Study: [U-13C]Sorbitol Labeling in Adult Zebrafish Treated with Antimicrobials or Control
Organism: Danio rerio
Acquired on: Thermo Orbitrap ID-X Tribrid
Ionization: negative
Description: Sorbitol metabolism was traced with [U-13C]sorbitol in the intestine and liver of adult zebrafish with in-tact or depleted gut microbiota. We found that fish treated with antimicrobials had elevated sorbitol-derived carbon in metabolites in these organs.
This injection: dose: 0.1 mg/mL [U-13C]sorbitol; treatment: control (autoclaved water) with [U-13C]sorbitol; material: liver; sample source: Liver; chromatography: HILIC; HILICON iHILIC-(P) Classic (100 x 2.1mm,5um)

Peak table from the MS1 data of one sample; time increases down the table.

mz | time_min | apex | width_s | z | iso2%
213.077 | 2.31 | 1.0e4 | 3 | - | -
169.050 | 2.31 | 1.0e4 | 2 | - | -
562.313 | 2.31 | 9.8e3 | 3 | - | -
205.866 | 2.31 | 9.3e3 | 2 | - | -
361.114 | 2.31 | 8.5e3 | 2 | - | -
568.268 | 2.31 | 8.3e3 | 2 | - | -
177.055 | 2.31 | 7.5e3 | 4 | - | -
174.899 | 2.31 | 7.4e3 | 3 | - | -
165.055 | 2.31 | 6.3e3 | 3 | - | -
79.957 | 2.31 | 6.2e3 | 2 | - | -
307.166 | 2.31 | 5.7e3 | 5 | - | -
161.046 | 2.31 | 5.6e3 | 4 | - | -
173.082 | 2.31 | 7.2e4 | 4 | - | -
497.167 | 2.31 | 9.6e3 | 3 | - | -
125.900 | 2.32 | 9.0e4 | 4 | - | -
177.040 | 2.32 | 5.5e4 | 3 | - | -
134.047 | 2.32 | 2.9e4 | 3 | - | -
296.082 | 2.32 | 2.4e4 | 3 | - | -
135.045 | 2.32 | 1.2e4 | 6 | - | -
250.093 | 2.32 | 7.8e3 | 3 | - | -
162.902 | 2.32 | 7.4e3 | 2 | - | -
359.078 | 2.32 | 6.3e3 | 2 | - | -
99.009 | 2.34 | 5.4e3 | 2 | - | -
496.268 | 2.35 | 2.7e3 | 3 | - | -
137.035 | 2.35 | 2.7e3 | 5 | - | -
124.051 | 2.36 | 2.8e3 | 4 | - | -
141.020 | 2.37 | 1.3e4 | 8 | - | -
147.066 | 2.37 | 1.0e4 | 5 | - | -
125.900 | 2.38 | 2.2e4 | 7 | - | -
223.020 | 2.38 | 2.7e3 | 31 | - | -
158.939 | 2.39 | 3.5e3 | 9 | - | -
171.030 | 2.39 | 2.6e3 | 6 | - | -
114.019 | 2.40 | 3.4e3 | 11 | - | -
99.009 | 2.41 | 5.1e3 | 6 | - | -
185.010 | 2.41 | 2.7e3 | 5 | - | -
94.981 | 2.42 | 4.6e4 | 3 | - | -
147.030 | 2.43 | 4.0e3 | 9 | - | -
284.269 | 2.43 | 2.7e3 | 4 | - | -
514.284 | 2.44 | 2.8e4 | 7 | 1 | 5
113.989 | 2.44 | 3.1e3 | 7 | - | -
166.055 | 2.44 | 2.7e3 | 4 | - | -
141.021 | 2.45 | 4.7e3 | 10 | - | -
101.061 | 2.45 | 4.0e3 | 2 | - | -
157.051 | 2.45 | 2.9e3 | 4 | - | -
124.984 | 2.46 | 2.9e3 | 9 | - | -
158.126 | 2.47 | 3.4e3 | 29 | - | -
193.087 | 2.48 | 7.8e3 | 8 | 1 | -
172.098 | 2.48 | 7.0e3 | 6 | - | -
213.997 | 2.48 | 3.4e3 | 8 | - | -
99.020 | 2.49 | 8.8e3 | 14 | - | -
151.043 | 2.49 | 4.6e3 | 8 | - | -
88.041 | 2.49 | 2.9e3 | 7 | - | -
76.970 | 2.50 | 3.9e3 | 5 | - | -
116.972 | 2.52 | 3.4e3 | 13 | - | -
120.038 | 2.53 | 2.3e4 | 3 | 1 | -
180.030 | 2.53 | 8.4e3 | 13 | - | -
127.040 | 2.53 | 8.0e3 | 9 | - | -
136.892 | 2.54 | 5.2e3 | 36 | - | -
87.009 | 2.54 | 3.1e3 | 4 | - | -
156.998 | 2.56 | 3.5e3 | 2 | - | -
129.056 | 2.58 | 8.6e4 | 16 | - | -
146.969 | 2.60 | 3.8e3 | 19 | - | -
175.097 | 2.61 | 2.6e3 | 7 | - | -
124.991 | 2.62 | 2.9e4 | 4 | - | -
99.020 | 2.62 | 3.7e3 | 5 | - | -
98.025 | 2.63 | 2.9e3 | 9 | - | -
114.936 | 2.64 | 1.1e4 | 5 | - | -
180.032 | 2.66 | 3.0e3 | 6 | - | -
113.000 | 2.67 | 2.9e3 | 8 | - | -
173.424 | 2.68 | 2.8e3 | 8 | - | -
106.041 | 2.69 | 3.4e3 | 22 | - | -
120.038 | 2.70 | 2.6e4 | 11 | - | -
118.059 | 2.71 | 3.5e3 | 13 | - | -
141.019 | 2.72 | 7.5e3 | 20 | - | -
113.035 | 2.72 | 3.4e3 | 8 | - | -
117.058 | 2.73 | 2.8e3 | 10 | - | -
71.014 | 2.75 | 3.7e4 | 7 | - | -
88.004 | 2.76 | 2.8e3 | 5 | - | -
87.009 | 2.77 | 3.8e3 | 5 | - | -
150.889 | 2.78 | 2.7e3 | 20 | - | -
99.009 | 2.80 | 1.5e4 | 15 | - | -
156.004 | 2.80 | 3.0e3 | 12 | - | -
166.054 | 2.80 | 2.8e3 | 28 | - | -
114.936 | 2.82 | 6.2e3 | 2 | - | -
186.113 | 2.82 | 5.8e3 | 8 | 1 | -
99.009 | 2.86 | 1.6e4 | 7 | - | -
114.936 | 2.86 | 1.0e4 | 7 | - | -
115.077 | 2.86 | 2.7e3 | 5 | - | -
173.424 | 2.87 | 2.8e3 | 7 | - | -
71.014 | 2.88 | 5.0e3 | 2 | - | -
145.087 | 2.90 | 8.4e3 | 14 | - | -
118.059 | 2.90 | 2.8e3 | 4 | - | -
87.003 | 2.91 | 4.4e3 | 15 | - | -
73.030 | 2.92 | 5.3e4 | 11 | - | -
498.326 | 2.92 | 4.8e3 | 12 | - | -
155.874 | 2.92 | 3.1e3 | 5 | - | -
102.056 | 2.92 | 2.9e3 | 13 | - | -
148.906 | 2.92 | 2.8e3 | 6 | - | -
151.043 | 2.93 | 5.6e3 | 28 | - | -
146.908 | 2.93 | 4.7e3 | 7 | - | -
117.020 | 2.93 | 2.8e3 | 4 | - | -
82.041 | 2.93 | 2.7e3 | 4 | - | -
267.108 | 2.94 | 1.3e4 | 16 | 1 | -
116.072 | 2.94 | 1.1e4 | 63 | - | -
159.066 | 2.94 | 8.4e3 | 18 | - | -
119.947 | 2.95 | 1.0e4 | 103 | - | -
124.984 | 2.95 | 3.2e3 | 50 | - | -
172.958 | 2.97 | 4.2e3 | 50 | - | -
87.004 | 2.99 | 3.4e3 | 5 | - | -
209.949 | 2.99 | 3.2e3 | 72 | - | -
99.009 | 3.01 | 1.3e4 | 13 | - | -
83.025 | 3.02 | 8.8e4 | 8 | 1 | -
116.972 | 3.03 | 3.8e3 | 38 | - | -
147.030 | 3.03 | 3.7e3 | 19 | - | -
174.956 | 3.03 | 2.9e3 | 24 | - | -
114.056 | 3.03 | 2.7e3 | 12 | - | -
151.043 | 3.04 | 4.2e3 | 9 | - | -
180.032 | 3.04 | 2.8e3 | 6 | - | -
133.992 | 3.05 | 1.9e4 | 5 | - | -
102.056 | 3.06 | 3.5e3 | 7 | - | -
143.021 | 3.06 | 3.0e3 | 31 | - | -
145.050 | 3.07 | 6.1e3 | 16 | - | -
96.970 | 3.09 | 4.4e3 | 3 | - | -
173.423 | 3.10 | 3.0e3 | 13 | - | -
147.066 | 3.11 | 1.7e4 | 13 | 1 | -
114.936 | 3.11 | 9.4e3 | 8 | - | -
234.080 | 3.11 | 8.1e3 | 10 | 1 | -
286.041 | 3.11 | 3.0e3 | 28 | - | -
116.036 | 3.11 | 2.8e3 | 4 | - | -
127.001 | 3.12 | 4.8e3 | 53 | - | -
141.020 | 3.13 | 9.6e3 | 52 | - | -
155.005 | 3.13 | 3.3e3 | 35 | - | -
173.045 | 3.13 | 2.9e3 | 12 | - | -
207.087 | 3.13 | 2.6e3 | 9 | - | -
177.022 | 3.14 | 1.1e4 | 7 | 1 | -
156.998 | 3.14 | 5.1e3 | 107 | - | -
109.041 | 3.15 | 2.9e3 | 5 | - | -
138.019 | 3.15 | 2.7e3 | 68 | - | -
129.019 | 3.16 | 2.2e4 | 22 | - | -
255.020 | 3.16 | 3.0e3 | 4 | - | -
157.050 | 3.16 | 2.9e3 | 15 | - | -
103.040 | 3.17 | 8.4e4 | 6 | - | -
151.043 | 3.17 | 4.9e3 | 4 | - | -
127.004 | 3.18 | 2.6e4 | 4 | - | -
114.936 | 3.18 | 9.3e3 | 4 | - | -
155.005 | 3.19 | 3.5e3 | 7 | - | -
116.973 | 3.20 | 3.0e3 | 8 | - | -
142.051 | 3.22 | 3.6e4 | 10 | 1 | -
137.036 | 3.23 | 1.5e4 | 8 | 1 | -
109.041 | 3.23 | 4.0e3 | 64 | - | -
180.032 | 3.23 | 2.8e3 | 2 | - | -
83.014 | 3.23 | 2.7e3 | 9 | - | -
98.061 | 3.24 | 8.6e3 | 8 | - | -
83.014 | 3.24 | 3.9e3 | 13 | - | -
337.041 | 3.24 | 3.4e3 | 8 | - | -
127.004 | 3.25 | 6.9e4 | 4 | - | -
111.009 | 3.26 | 4.6e3 | 4 | - | -
145.017 | 3.28 | 6.3e3 | 8 | - | -
118.993 | 3.29 | 9.8e3 | 7 | - | -
145.018 | 3.29 | 4.3e3 | 7 | - | -
99.009 | 3.30 | 1.5e4 | 5 | - | -
326.111 | 3.30 | 6.1e3 | 10 | 1 | -
134.047 | 3.31 | 3.9e4 | 8 | 1 | -
111.020 | 3.31 | 3.7e3 | 4 | - | -
99.009 | 3.35 | 1.5e4 | 4 | - | -
161.045 | 3.35 | 4.7e3 | 24 | - | -
197.043 | 3.35 | 4.0e3 | 13 | - | -
99.006 | 3.36 | 3.1e3 | 45 | - | -
166.054 | 3.38 | 3.2e3 | 19 | - | -
151.061 | 3.39 | 1.2e4 | 9 | - | -
156.003 | 3.40 | 3.6e3 | 8 | - | -
143.035 | 3.41 | 5.1e3 | 4 | - | -
155.005 | 3.41 | 3.2e3 | 28 | - | -
87.045 | 3.42 | 8.0e3 | 15 | - | -
115.042 | 3.42 | 3.8e3 | 6 | - | -
175.024 | 3.43 | 8.0e3 | 7 | 1 | -
97.029 | 3.43 | 2.6e3 | 13 | - | -
99.009 | 3.44 | 1.8e4 | 8 | 1 | -
121.944 | 3.44 | 3.4e3 | 10 | - | -
156.005 | 3.46 | 3.1e3 | 13 | - | -
166.054 | 3.46 | 2.8e3 | 4 | - | -
147.029 | 3.47 | 3.0e3 | 4 | - | -
112.052 | 3.48 | 2.2e4 | 110 | 1 | -
110.976 | 3.48 | 3.4e3 | 7 | - | -
143.035 | 3.50 | 6.2e3 | 6 | - | -
138.056 | 3.50 | 3.3e3 | 6 | - | -
75.009 | 3.52 | 4.1e3 | 6 | - | -
166.054 | 3.52 | 2.9e3 | 14 | - | -
185.043 | 3.53 | 2.9e3 | 12 | - | -
114.936 | 3.54 | 9.8e3 | 10 | - | -
116.035 | 3.54 | 3.3e3 | 22 | - | -
98.025 | 3.56 | 5.7e3 | 8 | - | -
147.030 | 3.56 | 3.9e3 | 8 | - | -
98.025 | 3.58 | 2.8e3 | 8 | - | -
99.009 | 3.60 | 1.7e4 | 13 | - | -
114.936 | 3.60 | 8.7e3 | 5 | - | -
76.970 | 3.60 | 3.7e3 | 8 | - | -
105.989 | 3.60 | 2.6e3 | 4 | - | -
73.030 | 3.62 | 9.0e4 | 2 | 1 | -
172.098 | 3.62 | 4.0e3 | 8 | - | -
